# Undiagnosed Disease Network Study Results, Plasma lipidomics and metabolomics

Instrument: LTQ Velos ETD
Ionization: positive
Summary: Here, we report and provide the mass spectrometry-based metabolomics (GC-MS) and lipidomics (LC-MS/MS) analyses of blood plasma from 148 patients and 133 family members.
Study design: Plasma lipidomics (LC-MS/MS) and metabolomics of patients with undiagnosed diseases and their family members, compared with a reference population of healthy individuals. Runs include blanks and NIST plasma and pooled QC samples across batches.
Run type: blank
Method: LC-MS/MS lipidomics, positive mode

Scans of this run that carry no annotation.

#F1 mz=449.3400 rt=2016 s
[432.2685, 27]
[431.3526, 100]
[413.1597, 17]
[405.2806, 15]
[391.1758, 23]
[389.1458, 48]
[369.3738, 16]
[335.0992, 49]
[290.1072, 17]
[141.1765, 15]

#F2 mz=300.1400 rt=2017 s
[283.1236, 100]
[282.1669, 76]
[281.2234, 10]
[255.2160, 7]
[254.2520, 11]
[242.1866, 12]
[240.1696, 29]
[212.1708, 7]
[200.1071, 27]
[199.0528, 61]

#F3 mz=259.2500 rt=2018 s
[259.2552, 100]
[259.2090, 1]
[259.1997, 1]
[259.1538, 7]
[259.0990, 11]
[259.0583, 1]
[258.2798, 19]
[258.2408, 1]
[258.2187, 1]
[258.0984, 42]

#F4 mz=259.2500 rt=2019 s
[242.2055, 29]
[241.1325, 100]
[217.1314, 22]
[215.0817, 17]
[203.1606, 16]
[201.1216, 20]
[199.0523, 18]
[185.1348, 78]
[147.1038, 17]
[129.1190, 18]

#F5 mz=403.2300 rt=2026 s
[386.2571, 3]
[385.3007, 11]
[384.2840, 5]
[361.1356, 4]
[343.2589, 3]
[329.1033, 26]
[284.2437, 20]
[283.2861, 100]

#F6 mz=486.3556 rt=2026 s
[397.2490, 38]
[343.1292, 44]
[324.7358, 42]
[287.3488, 42]
[283.2651, 100]
[265.1444, 47]
[259.1402, 40]
[166.1297, 40]
[130.8557, 39]
[99.0441, 42]

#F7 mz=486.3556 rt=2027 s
[469.2611, 55]
[468.3837, 56]
[467.4692, 9]
[450.2904, 8]
[428.1565, 13]
[426.2368, 15]
[425.5157, 8]
[401.1590, 20]
[399.1761, 100]
[397.3779, 8]

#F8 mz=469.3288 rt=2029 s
[452.3630, 42]
[451.3515, 100]
[450.3336, 14]
[427.4071, 8]
[411.3174, 10]
[409.3311, 29]
[381.2535, 9]
[339.2376, 8]
[329.1889, 49]
[213.1505, 12]

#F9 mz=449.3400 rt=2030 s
[432.3448, 16]
[431.3854, 100]
[413.3279, 20]
[405.2801, 19]
[391.1926, 15]
[389.2053, 37]
[361.1899, 14]
[335.1795, 48]
[291.1653, 14]
[141.1475, 16]

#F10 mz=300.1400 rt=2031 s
[283.2472, 100]
[282.2499, 45]
[273.1459, 8]
[271.9661, 7]
[265.1579, 10]
[264.3019, 7]
[241.1621, 7]
[240.2480, 22]
[200.0587, 32]
[199.1411, 53]

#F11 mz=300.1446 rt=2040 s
[283.1732, 100]
[282.1736, 78]
[272.2771, 10]
[258.2474, 9]
[254.1897, 13]
[242.2224, 12]
[240.2335, 13]
[237.2456, 8]
[200.1958, 38]
[199.0282, 71]
